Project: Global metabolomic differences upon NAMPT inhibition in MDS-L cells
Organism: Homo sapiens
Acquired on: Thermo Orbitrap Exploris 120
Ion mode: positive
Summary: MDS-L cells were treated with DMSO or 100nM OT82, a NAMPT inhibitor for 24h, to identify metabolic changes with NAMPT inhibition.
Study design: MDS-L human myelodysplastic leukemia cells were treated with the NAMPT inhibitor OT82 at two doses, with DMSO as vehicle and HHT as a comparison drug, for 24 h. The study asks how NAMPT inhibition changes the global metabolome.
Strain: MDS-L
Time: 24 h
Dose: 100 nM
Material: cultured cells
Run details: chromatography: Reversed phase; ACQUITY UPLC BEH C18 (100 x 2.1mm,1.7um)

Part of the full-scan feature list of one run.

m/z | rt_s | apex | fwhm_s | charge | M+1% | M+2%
283.175 | 106 | 3.4e5 | 1 | - | - | -
305.157 | 106 | 3.1e5 | 1 | - | - | -
115.964 | 106 | 3.0e5 | 15 | - | - | -
156.991 | 106 | 2.3e5 | 5 | - | - | -
370.233 | 106 | 1.4e5 | 1 | - | - | -
114.073 | 106 | 1.1e5 | 13 | - | - | -
328.204 | 106 | 1.1e5 | 1 | - | - | -
217.003 | 106 | 6.5e4 | 2 | - | - | -
116.962 | 106 | 4.6e4 | 21 | - | - | -
173.030 | 106 | 4.4e4 | 8 | - | - | -
157.084 | 106 | 3.4e5 | 3 | - | - | -
320.700 | 106 | 2.3e5 | 1 | - | - | -
94.045 | 106 | 2.2e5 | 8 | - | - | -
175.977 | 106 | 1.3e5 | 3 | - | - | -
342.875 | 106 | 1.2e5 | 1 | - | - | -
117.960 | 106 | 1.1e5 | 43 | - | - | -
217.016 | 106 | 9.9e4 | 2 | - | - | -
426.218 | 106 | 9.8e4 | 13 | - | - | -
139.988 | 106 | 8.7e4 | 5 | - | - | -
170.469 | 106 | 7.7e4 | 5 | - | - | -
157.989 | 106 | 5.7e4 | 5 | - | - | -
234.018 | 106 | 4.3e4 | 2 | - | - | -
332.871 | 107 | 3.1e5 | 1 | 3 | 48 | -
135.102 | 107 | 1.7e5 | 2 | - | - | -
327.201 | 107 | 1.6e5 | 1 | - | - | -
349.183 | 107 | 1.6e5 | 1 | - | - | -
115.076 | 107 | 1.4e5 | 5 | - | - | -
109.522 | 107 | 1.4e5 | 4 | - | - | -
112.520 | 107 | 1.3e5 | 5 | - | - | -
225.110 | 107 | 1.1e5 | 2 | - | - | -
183.099 | 107 | 1.1e5 | 1 | - | - | -
112.518 | 107 | 7.1e4 | 2 | - | - | -
138.055 | 107 | 5.0e4 | 3 | - | - | -
138.543 | 107 | 4.9e4 | 2 | - | - | -
316.212 | 107 | 3.7e5 | 1 | - | - | -
246.170 | 107 | 2.5e5 | 1 | - | - | -
372.220 | 107 | 7.2e4 | 1 | - | - | -
257.035 | 107 | 5.6e4 | 2 | - | - | -
779.610 | 107 | 4.7e5 | 1 | - | - | -
714.560 | 107 | 4.4e5 | 1 | 3 | 65 | -
857.470 | 107 | 4.3e5 | 1 | - | - | -
779.519 | 107 | 4.3e5 | 1 | - | - | -
779.702 | 107 | 3.7e5 | 1 | - | - | -
714.727 | 107 | 3.6e5 | 1 | - | - | -
714.476 | 107 | 2.9e5 | 1 | 3 | 144 | -
857.571 | 107 | 2.7e5 | 1 | - | - | -
659.902 | 107 | 2.3e5 | 1 | - | - | -
857.271 | 107 | 2.1e5 | 1 | - | - | -
659.671 | 107 | 2.1e5 | 2 | - | - | -
393.210 | 107 | 2.0e5 | 1 | - | - | -
715.061 | 107 | 1.6e5 | 1 | - | - | -
371.228 | 107 | 1.4e5 | 1 | - | - | -
779.429 | 107 | 4.7e5 | 1 | - | - | -
118.030 | 107 | 4.5e5 | 3 | - | - | -
659.748 | 107 | 3.5e5 | 1 | - | - | -
857.371 | 107 | 3.4e5 | 1 | - | - | -
779.793 | 107 | 3.0e5 | 1 | - | - | -
659.826 | 107 | 2.7e5 | 1 | - | - | -
779.883 | 107 | 2.4e5 | 1 | - | - | -
357.214 | 107 | 2.3e5 | 1 | - | - | -
127.035 | 107 | 2.1e5 | 3 | - | - | -
128.036 | 107 | 1.8e5 | 2 | - | - | -
119.049 | 107 | 1.7e5 | 3 | - | - | -
881.056 | 107 | 1.3e5 | 1 | - | - | -
766.779 | 107 | 8.3e4 | 1 | - | - | -
932.942 | 108 | 2.7e5 | 1 | - | - | -
779.337 | 108 | 2.3e5 | 2 | - | - | -
857.169 | 108 | 2.2e5 | 2 | 2 | 95 | -
932.884 | 108 | 1.9e5 | 1 | - | - | -
933.178 | 108 | 1.5e5 | 1 | - | - | -
108.518 | 108 | 1.2e5 | 52 | - | - | -
952.301 | 108 | 1.2e5 | 1 | 3 | 164 | -
757.553 | 108 | 3.3e5 | 2 | - | - | -
658.569 | 109 | 4.5e5 | 2 | - | - | -
797.058 | 109 | 3.6e5 | 2 | - | - | -
658.658 | 109 | 3.4e5 | 2 | - | - | -
721.386 | 109 | 3.3e5 | 2 | - | - | -
689.956 | 109 | 2.8e5 | 2 | - | - | -
689.323 | 109 | 2.4e5 | 2 | - | - | -
841.115 | 109 | 2.2e5 | 2 | 3 | 151 | -
755.165 | 109 | 4.4e5 | 2 | - | - | -
841.224 | 109 | 3.7e5 | 2 | - | - | -
546.270 | 109 | 3.4e5 | 1 | - | - | -
890.709 | 109 | 2.3e5 | 2 | - | - | -
797.267 | 109 | 4.1e5 | 1 | - | - | -
215.125 | 109 | 4.1e5 | 1 | - | - | -
722.574 | 109 | 4.0e5 | 2 | - | - | -
588.410 | 109 | 3.8e5 | 1 | - | - | -
797.107 | 109 | 3.1e5 | 2 | - | - | -
834.499 | 109 | 3.0e5 | 2 | - | - | -
566.428 | 109 | 2.6e5 | 1 | - | - | -
893.444 | 109 | 2.4e5 | 2 | - | - | -
754.974 | 109 | 2.9e5 | 3 | - | - | -
798.740 | 109 | 2.6e5 | 2 | - | - | -
740.579 | 109 | 2.4e5 | 2 | - | - | -
199.988 | 109 | 2.1e5 | 3 | - | - | -
385.220 | 110 | 3.1e5 | 2 | - | - | -
127.039 | 110 | 2.8e5 | 8 | - | - | -
145.050 | 110 | 2.6e5 | 6 | - | - | -
113.096 | 110 | 3.8e5 | 1 | - | - | -
172.956 | 110 | 4.5e5 | 13 | - | - | -
218.211 | 110 | 3.6e5 | 1 | - | - | -
186.956 | 110 | 2.7e5 | 3 | - | - | -
174.185 | 110 | 1.7e5 | 1 | - | - | -
121.065 | 110 | 1.6e5 | 4 | - | - | -
119.086 | 110 | 4.1e5 | 15 | - | - | -
94.045 | 110 | 3.1e5 | 6 | - | - | -
100.076 | 111 | 4.2e5 | 12 | - | - | -
118.086 | 111 | 2.5e5 | 16 | - | - | -
99.081 | 111 | 2.4e5 | 4 | - | - | -
68.993 | 111 | 2.3e5 | 12 | - | - | -
111.039 | 111 | 1.5e5 | 4 | - | - | -
169.086 | 111 | 1.5e5 | 4 | - | - | -
194.081 | 111 | 1.4e5 | 1 | - | - | -
124.039 | 111 | 1.1e5 | 8 | - | - | -
240.181 | 111 | 4.1e5 | 2 | - | - | -
343.212 | 111 | 2.8e5 | 16 | - | - | -
111.969 | 111 | 1.5e5 | 11 | - | - | -
257.168 | 111 | 1.5e5 | 2 | - | - | -
126.055 | 111 | 1.2e5 | 5 | - | - | -
159.969 | 111 | 3.3e5 | 14 | - | - | -
112.519 | 111 | 3.0e5 | 11 | - | - | -
361.222 | 111 | 2.0e5 | 10 | - | - | -
170.096 | 111 | 1.9e5 | 18 | - | - | -
355.063 | 111 | 2.7e5 | 1 | - | - | -
242.536 | 111 | 1.9e5 | 1 | - | - | -
443.038 | 111 | 1.6e5 | 1 | - | - | -
219.102 | 111 | 1.5e5 | 1 | - | - | -
174.953 | 111 | 1.5e5 | 9 | - | - | -
325.126 | 111 | 1.3e5 | 2 | - | - | -
76.039 | 111 | 1.1e5 | 5 | - | - | -
154.967 | 111 | 9.3e4 | 10 | - | - | -
90.008 | 112 | 3.4e5 | 1 | - | - | -
241.536 | 112 | 3.1e5 | 1 | - | - | -
441.038 | 112 | 2.9e5 | 1 | - | - | -
209.115 | 112 | 2.3e5 | 2 | - | - | -
400.011 | 112 | 2.1e5 | 1 | - | - | -
120.026 | 112 | 1.7e5 | 11 | - | - | -
194.115 | 112 | 1.4e5 | 2 | - | - | -
304.058 | 112 | 1.4e5 | 1 | - | - | -
271.115 | 112 | 1.4e5 | 4 | - | - | -
102.055 | 112 | 1.3e5 | 6 | - | - | -
275.055 | 112 | 1.2e5 | 2 | - | - | -
183.987 | 112 | 9.6e4 | 5 | - | - | -
330.163 | 112 | 9.4e4 | 9 | - | - | -
235.094 | 112 | 7.6e4 | 5 | - | - | -
265.105 | 112 | 1.4e5 | 3 | - | - | -
496.340 | 112 | 1.4e5 | 5 | - | - | -
144.066 | 112 | 1.3e5 | 8 | - | - | -
172.133 | 112 | 1.2e5 | 2 | - | - | -
101.509 | 112 | 2.3e5 | 10 | - | - | -
311.146 | 112 | 1.2e5 | 4 | - | - | -
375.099 | 112 | 9.9e4 | 1 | - | - | -
99.531 | 112 | 9.2e4 | 2 | - | - | -
234.957 | 112 | 7.7e4 | 6 | - | - | -
98.014 | 113 | 4.1e5 | 19 | - | - | -
251.185 | 113 | 2.5e5 | 2 | - | - | -
491.288 | 113 | 1.6e5 | 1 | - | - | -
186.222 | 113 | 1.4e5 | 2 | - | - | -
155.993 | 113 | 1.3e5 | 2 | - | - | -
185.983 | 113 | 7.9e4 | 9 | - | - | -
114.055 | 113 | 7.8e4 | 8 | - | - | -
79.021 | 113 | 6.6e4 | 8 | - | - | -
127.112 | 113 | 3.8e5 | 2 | - | - | -
284.058 | 113 | 1.3e5 | 1 | - | - | -
101.012 | 113 | 7.7e4 | 2 | - | - | -
213.076 | 113 | 6.0e4 | 11 | - | - | -
91.505 | 113 | 4.8e5 | 14 | - | - | -
195.993 | 113 | 3.2e5 | 13 | - | - | -
152.995 | 113 | 1.7e5 | 11 | - | - | -
119.528 | 113 | 1.5e5 | 8 | - | - | -
132.102 | 113 | 1.3e5 | 13 | - | - | -
184.485 | 113 | 1.0e5 | 5 | - | - | -
181.988 | 113 | 9.2e4 | 7 | - | - | -
153.993 | 113 | 8.4e4 | 6 | - | - | -
128.071 | 113 | 7.3e4 | 4 | - | - | -
227.128 | 113 | 6.2e4 | 6 | - | - | -
137.133 | 113 | 4.2e5 | 3 | - | - | -
253.177 | 113 | 1.8e5 | 2 | - | - | -
140.996 | 113 | 1.6e5 | 12 | - | - | -
113.519 | 113 | 7.2e4 | 8 | - | - | -
135.970 | 113 | 6.7e4 | 6 | - | - | -
117.960 | 114 | 3.3e5 | 11 | - | - | -
97.065 | 114 | 2.4e5 | 3 | - | - | -
198.149 | 114 | 2.3e5 | 1 | - | - | -
167.999 | 114 | 2.1e5 | 12 | - | - | -
299.149 | 114 | 1.4e5 | 4 | - | - | -
293.136 | 114 | 1.2e5 | 5 | - | - | -
155.994 | 114 | 1.2e5 | 11 | - | - | -
238.141 | 114 | 1.2e5 | 1 | - | - | -
216.159 | 114 | 1.1e5 | 1 | - | - | -
177.164 | 114 | 9.4e4 | 2 | - | - | -
607.109 | 114 | 7.9e4 | 1 | - | - | -
69.070 | 114 | 6.9e4 | 4 | - | - | -
119.514 | 114 | 5.2e4 | 6 | - | - | -
289.071 | 114 | 3.0e5 | 2 | - | - | -
262.238 | 114 | 3.0e5 | 1 | - | - | -
456.126 | 114 | 1.5e5 | 2 | - | - | -
180.990 | 114 | 1.4e5 | 19 | - | - | -
213.025 | 114 | 1.3e5 | 2 | - | - | -
158.190 | 114 | 1.1e5 | 1 | - | - | -
187.096 | 114 | 8.1e4 | 3 | - | - | -
160.984 | 114 | 6.1e4 | 5 | - | - | -
171.100 | 114 | 5.4e4 | 3 | - | - | -
334.186 | 114 | 2.1e5 | 2 | - | - | -
267.156 | 114 | 1.7e5 | 3 | - | - | -
273.097 | 114 | 8.7e4 | 10 | - | - | -
167.107 | 114 | 8.2e4 | 7 | - | - | -
277.105 | 114 | 7.0e4 | 3 | - | - | -
344.215 | 114 | 6.6e4 | 11 | - | - | -
227.164 | 114 | 5.2e4 | 4 | - | - | -
201.112 | 114 | 4.5e4 | 3 | - | - | -
90.008 | 114 | 3.4e5 | 6 | - | - | -
119.014 | 114 | 3.3e5 | 15 | - | - | -
260.222 | 114 | 2.6e5 | 2 | - | - | -
244.227 | 114 | 2.2e5 | 1 | - | - | -
876.519 | 114 | 1.7e5 | 6 | - | - | -
203.081 | 114 | 1.6e5 | 1 | - | - | -
345.227 | 114 | 1.5e5 | 3 | - | - | -
207.159 | 114 | 1.1e5 | 4 | - | - | -
183.988 | 114 | 1.0e5 | 6 | - | - | -
109.516 | 114 | 8.6e4 | 3 | - | - | -
337.162 | 114 | 7.9e4 | 8 | - | - | -
362.217 | 114 | 6.8e4 | 2 | - | - | -
239.162 | 114 | 6.7e4 | 2 | - | - | -
128.107 | 114 | 4.8e4 | 2 | - | - | -
112.520 | 115 | 4.5e5 | 11 | - | - | -
229.141 | 115 | 2.7e5 | 3 | 1 | 15 | -
178.991 | 115 | 1.3e5 | 9 | - | - | -
199.169 | 115 | 9.7e4 | 2 | - | - | -
101.012 | 115 | 7.7e4 | 6 | - | - | -
291.120 | 115 | 6.1e4 | 5 | - | - | -
259.154 | 115 | 5.1e4 | 3 | - | - | -
100.014 | 115 | 2.1e5 | 11 | - | - | -
279.120 | 115 | 1.7e5 | 3 | - | - | -
239.089 | 115 | 1.7e5 | 3 | - | - | -
174.957 | 115 | 1.6e5 | 11 | - | - | -
112.967 | 115 | 1.1e5 | 9 | - | - | -
274.165 | 115 | 1.1e5 | 2 | - | - | -
167.055 | 115 | 9.1e4 | 3 | - | - | -
92.504 | 115 | 7.0e4 | 9 | - | - | -
194.118 | 115 | 6.5e4 | 5 | - | - | -
190.071 | 115 | 5.7e4 | 2 | - | - | -
131.022 | 115 | 5.4e4 | 3 | - | - | -
119.029 | 115 | 5.2e4 | 3 | - | - | -
194.154 | 115 | 3.9e4 | 2 | - | - | -
157.994 | 115 | 3.7e4 | 2 | - | - | -
158.986 | 115 | 3.2e5 | 11 | - | - | -
331.209 | 115 | 1.8e5 | 2 | - | - | -
251.125 | 115 | 1.3e5 | 4 | - | - | -
116.524 | 115 | 1.3e5 | 9 | - | - | -
184.002 | 115 | 1.1e5 | 11 | - | - | -
876.719 | 115 | 9.9e4 | 5 | - | - | -
149.045 | 115 | 7.4e4 | 2 | - | - | -
165.091 | 115 | 5.4e4 | 4 | - | - | -
118.050 | 115 | 5.3e4 | 3 | - | - | -
140.962 | 115 | 4.2e4 | 3 | - | - | -
114.017 | 116 | 2.0e5 | 11 | - | - | -
279.156 | 116 | 1.8e5 | 4 | - | - | -
107.071 | 116 | 1.0e5 | 2 | - | - | -
309.227 | 116 | 9.5e4 | 2 | - | - | -
113.528 | 116 | 7.7e4 | 8 | - | - | -
177.127 | 116 | 6.7e4 | 2 | - | - | -
882.315 | 116 | 5.6e4 | 2 | - | - | -
101.096 | 116 | 4.2e4 | 2 | - | - | -
337.126 | 116 | 3.8e4 | 2 | - | - | -
876.118 | 116 | 2.5e5 | 8 | - | - | -
875.917 | 116 | 2.0e5 | 5 | - | - | -
172.977 | 116 | 9.8e4 | 8 | - | - | -
143.959 | 116 | 9.7e4 | 9 | - | - | -
309.131 | 116 | 8.8e4 | 5 | - | - | -
454.293 | 116 | 8.7e4 | 2 | - | - | -
315.264 | 116 | 7.9e4 | 2 | - | - | -
161.970 | 116 | 7.2e4 | 9 | - | - | -
150.996 | 116 | 6.0e4 | 9 | - | - | -
354.932 | 116 | 5.8e4 | 11 | - | - | -
441.189 | 116 | 5.0e4 | 12 | - | - | -
302.196 | 116 | 5.0e4 | 4 | - | - | -
89.060 | 116 | 4.6e4 | 1 | - | - | -
313.237 | 116 | 4.3e4 | 2 | - | - | -
215.128 | 116 | 4.3e4 | 5 | - | - | -
130.086 | 116 | 3.2e4 | 2 | - | - | -
109.522 | 116 | 4.6e5 | 13 | - | - | -
212.164 | 116 | 3.6e5 | 1 | - | - | -
141.983 | 116 | 2.9e5 | 12 | - | - | -
252.157 | 116 | 1.7e5 | 1 | - | - | -
199.094 | 116 | 1.4e5 | 2 | - | - | -
544.339 | 116 | 1.1e5 | 7 | - | - | -
257.136 | 116 | 1.0e5 | 3 | - | - | -
153.091 | 116 | 9.0e4 | 5 | - | - | -
269.139 | 116 | 8.9e4 | 8 | - | - | -
182.962 | 116 | 6.6e4 | 11 | - | - | -
379.251 | 116 | 6.2e4 | 3 | - | - | -
142.991 | 116 | 5.9e4 | 9 | - | - | -
185.997 | 116 | 5.3e4 | 8 | - | - | -
145.954 | 116 | 4.4e4 | 3 | - | - | -
142.123 | 116 | 4.3e4 | 2 | - | - | -
876.319 | 116 | 2.3e5 | 5 | - | - | -
230.175 | 116 | 2.2e5 | 1 | - | - | -
89.008 | 116 | 2.1e5 | 21 | - | - | -
367.209 | 116 | 2.0e5 | 5 | - | - | -
875.716 | 116 | 1.2e5 | 4 | - | - | -
283.153 | 116 | 6.4e4 | 5 | - | - | -
339.178 | 116 | 4.4e4 | 3 | - | - | -
251.162 | 117 | 4.6e5 | 2 | 1 | 14 | -
353.157 | 117 | 1.9e5 | 3 | - | - | -
211.169 | 117 | 1.3e5 | 2 | - | - | -
327.217 | 117 | 1.1e5 | 2 | - | - | -
179.106 | 117 | 6.7e4 | 7 | - | - | -
348.202 | 117 | 5.6e4 | 3 | - | - | -
132.531 | 117 | 4.5e5 | 11 | - | - | -
133.530 | 117 | 8.0e4 | 9 | - | - | -
224.988 | 117 | 7.4e4 | 14 | - | - | -
349.259 | 117 | 7.3e4 | 2 | - | - | -
167.986 | 117 | 6.7e4 | 9 | - | - | -
876.918 | 117 | 6.3e4 | 2 | - | - | -
143.981 | 117 | 5.8e4 | 8 | - | - | -
879.317 | 117 | 5.3e4 | 2 | - | - | -
371.241 | 117 | 4.9e4 | 2 | - | - | -
423.199 | 117 | 4.8e4 | 7 | - | - | -
193.159 | 117 | 4.5e4 | 2 | - | - | -
207.018 | 117 | 4.6e5 | 12 | 1 | 9 | -
233.078 | 117 | 3.2e5 | 2 | 1 | 18 | -
698.391 | 117 | 9.5e4 | 2 | - | - | -
268.063 | 117 | 8.3e4 | 2 | - | - | -
264.157 | 117 | 6.0e4 | 1 | - | - | -
196.017 | 117 | 5.3e4 | 6 | - | - | -
244.154 | 117 | 4.1e4 | 2 | - | - | -
427.221 | 117 | 3.6e4 | 2 | - | - | -
372.882 | 117 | 3.3e4 | 2 | - | - | -
205.060 | 117 | 3.4e5 | 1 | - | - | -
129.127 | 117 | 3.0e5 | 2 | - | - | -
132.035 | 117 | 1.5e5 | 9 | - | - | -
303.120 | 117 | 1.1e5 | 4 | - | - | -
91.009 | 117 | 9.9e4 | 7 | - | - | -
466.329 | 117 | 9.1e4 | 6 | - | - | -
239.127 | 117 | 7.6e4 | 7 | - | - | -
249.110 | 117 | 7.2e4 | 4 | - | - | -
270.063 | 117 | 5.0e4 | 2 | - | - | -
351.141 | 117 | 4.7e4 | 2 | - | - | -
136.062 | 117 | 4.6e4 | 14 | - | - | -
179.064 | 117 | 4.0e4 | 3 | - | - | -
421.183 | 117 | 3.3e4 | 2 | - | - | -
367.132 | 118 | 4.4e5 | 1 | 1 | 18 | -
295.152 | 118 | 2.0e5 | 4 | - | - | -
301.285 | 118 | 1.5e5 | 1 | - | - | -
155.047 | 118 | 1.4e5 | 1 | - | - | -
365.193 | 118 | 1.2e5 | 12 | - | - | -
281.139 | 118 | 1.2e5 | 3 | - | - | -
296.256 | 118 | 1.2e5 | 2 | - | - | -
675.544 | 118 | 1.1e5 | 12 | - | - | -
217.081 | 118 | 6.1e4 | 2 | - | - | -
281.173 | 118 | 5.5e4 | 6 | - | - | -
225.149 | 118 | 5.1e4 | 5 | - | - | -
171.102 | 118 | 4.9e4 | 2 | - | - | -
353.194 | 118 | 4.6e4 | 3 | - | - | -
216.530 | 118 | 3.3e5 | 2 | 2 | 17 | -
379.070 | 118 | 2.9e5 | 2 | - | - | -
522.356 | 118 | 2.3e5 | 4 | 1 | 36 | -
216.196 | 118 | 1.5e5 | 1 | - | - | -
204.022 | 118 | 1.5e5 | 2 | - | - | -
165.991 | 118 | 1.5e5 | 12 | - | - | -
318.300 | 118 | 1.1e5 | 1 | - | - | -
237.043 | 118 | 9.8e4 | 2 | - | - | -
325.162 | 118 | 9.2e4 | 9 | - | - | -
323.146 | 118 | 9.0e4 | 9 | - | - | -
256.556 | 118 | 8.5e4 | 2 | - | - | -
111.117 | 118 | 8.1e4 | 2 | - | - | -
379.173 | 118 | 7.0e4 | 9 | - | - | -
478.058 | 118 | 6.7e4 | 1 | - | - | -
365.157 | 118 | 6.5e4 | 7 | - | - | -
114.037 | 118 | 6.2e4 | 1 | - | - | -
879.116 | 118 | 6.0e4 | 2 | - | - | -
447.057 | 118 | 5.9e4 | 2 | - | - | -
397.184 | 118 | 5.1e4 | 6 | - | - | -
241.144 | 118 | 5.0e4 | 8 | - | - | -
237.149 | 118 | 4.2e4 | 6 | - | - | -
383.259 | 118 | 3.8e4 | 2 | - | - | -
222.146 | 118 | 2.3e5 | 2 | - | - | -
217.527 | 118 | 1.3e5 | 2 | - | - | -
435.031 | 118 | 1.2e5 | 2 | - | - | -
298.015 | 118 | 9.0e4 | 2 | - | - | -
207.124 | 118 | 8.7e4 | 2 | - | - | -
113.096 | 118 | 8.7e4 | 3 | - | - | -
195.016 | 118 | 7.8e4 | 1 | - | - | -
352.133 | 118 | 7.5e4 | 2 | - | - | -
133.033 | 118 | 5.6e4 | 10 | - | - | -
349.162 | 118 | 5.4e4 | 8 | - | - | -
437.030 | 118 | 5.1e4 | 1 | - | - | -
303.058 | 118 | 4.8e4 | 5 | - | - | -
119.029 | 118 | 4.2e4 | 5 | - | - | -
397.238 | 118 | 3.9e4 | 2 | - | - | -
346.223 | 118 | 3.8e4 | 3 | - | - | -
362.217 | 119 | 3.3e5 | 2 | 1 | 17 | -
401.266 | 119 | 1.8e5 | 9 | - | - | -
209.013 | 119 | 1.7e5 | 11 | - | - | -
200.164 | 119 | 1.5e5 | 2 | - | - | -
385.183 | 119 | 1.2e5 | 2 | - | - | -
143.107 | 119 | 9.0e4 | 6 | - | - | -
389.251 | 119 | 8.4e4 | 2 | - | - | -
